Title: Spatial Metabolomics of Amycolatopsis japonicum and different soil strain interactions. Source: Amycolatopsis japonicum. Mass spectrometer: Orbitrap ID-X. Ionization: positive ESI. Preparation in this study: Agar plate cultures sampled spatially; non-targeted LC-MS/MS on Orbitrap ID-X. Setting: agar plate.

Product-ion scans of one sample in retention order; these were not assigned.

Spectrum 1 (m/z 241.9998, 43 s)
84.081 147 / 116.988 195 / 134.999 378 / 144.983 226 / 162.994 367 / 172.978 352 / 182.964 95 / 190.989 633
200.973 584 / 218.984 999

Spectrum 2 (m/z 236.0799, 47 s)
149.011 838 / 162.043 999 / 176.059 46 / 177.067 105 / 192.090 94 / 236.080 360

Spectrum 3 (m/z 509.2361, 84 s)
223.238 73 / 337.154 97 / 355.158 84 / 359.994 77 / 413.207 60 / 420.225 148 / 464.215 431 / 469.972 71
509.237 999

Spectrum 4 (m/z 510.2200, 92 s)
138.956 54 / 273.884 61 / 281.165 55 / 286.072 54 / 338.135 215 / 349.189 61 / 356.145 171 / 482.227 213
510.222 999

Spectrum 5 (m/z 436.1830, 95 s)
134.096 999 / 149.023 32 / 249.123 26 / 283.109 139 / 314.151 89 / 332.162 106

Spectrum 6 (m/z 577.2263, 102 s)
134.096 999 / 170.056 25 / 249.124 122 / 269.087 25 / 297.121 47 / 329.110 117 / 341.109 47 / 398.132 52
416.143 140 / 577.227 102

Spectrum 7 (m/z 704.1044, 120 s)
97.030 139 / 136.064 999 / 232.087 148 / 298.101 43 / 348.076 130 / 428.045 337 / 524.065 51

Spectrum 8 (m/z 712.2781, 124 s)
96.046 33 / 98.061 34 / 126.057 103 / 138.057 999 / 144.067 23 / 168.068 209 / 186.079 53 / 204.090 78
276.112 38 / 419.174 186

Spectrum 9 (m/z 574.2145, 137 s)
124.088 309 / 134.097 999 / 146.097 294 / 215.119 190 / 238.122 233 / 264.099 197 / 268.095 225 / 282.111 928
314.101 912 / 416.197 358

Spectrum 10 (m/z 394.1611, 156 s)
70.065 34 / 88.040 63 / 110.072 88 / 120.082 106 / 134.097 999 / 146.097 531 / 148.113 52 / 217.135 100
249.126 55 / 261.125 90

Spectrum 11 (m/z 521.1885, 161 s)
120.081 88 / 130.066 131 / 144.082 280 / 171.078 131 / 197.093 126 / 229.084 118 / 273.126 999 / 376.155 111
388.155 151 / 521.192 109

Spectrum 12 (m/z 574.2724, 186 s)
86.096 104 / 140.072 72 / 185.092 165 / 203.103 156 / 213.088 72 / 229.155 999 / 231.097 93 / 259.927 60
344.183 169 / 346.125 76
